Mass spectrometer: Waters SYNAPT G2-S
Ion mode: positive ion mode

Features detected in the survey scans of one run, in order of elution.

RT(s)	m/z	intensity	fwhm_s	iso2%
599	764.3704	1.0e4	31	-
603	746.3801	2.2e5	13	-
603	746.4634	2.0e5	13	-
603	746.2964	2.0e5	13	-
603	814.1410	1.7e5	13	-
603	814.2323	1.6e5	13	-
603	814.0501	1.5e5	13	-
603	814.3235	1.4e5	13	-
603	746.2127	1.4e5	13	-
603	689.0438	1.3e5	13	-
603	689.1204	1.2e5	13	-
603	746.6303	1.2e5	13	-
603	814.4137	9.6e4	13	-
603	689.2747	8.3e4	13	-
603	813.8682	6.8e4	13	-
603	814.5063	6.8e4	13	-
603	814.5963	4.7e4	13	-
603	765.0866	2.4e4	28	-
603	765.3683	1.7e4	44	-
603	765.2290	1.6e4	17	-
603	747.2164	1.1e4	22	-
603	829.0551	1.0e4	26	-
607	848.6336	3.8e4	18	-
607	848.5574	3.7e4	22	-
607	788.1614	3.1e4	13	-
607	848.4035	3.0e4	13	-
607	788.0169	3.0e4	13	-
607	848.7860	2.9e4	18	-
607	848.9408	2.0e4	22	-
607	842.9181	1.4e4	22	-
607	817.8636	1.1e4	27	-
612	835.5242	2.6e4	22	-
616	618.2781	2.5e4	22	-
622	814.6770	1.3e4	27	-
622	762.3823	1.2e4	26	-
622	827.7546	1.2e4	18	-
622	827.0531	1.1e4	31	-
622	842.2382	1.1e4	18	-
625	596.2964	4.7e4	22	-
634	781.2985	1.0e4	22	-
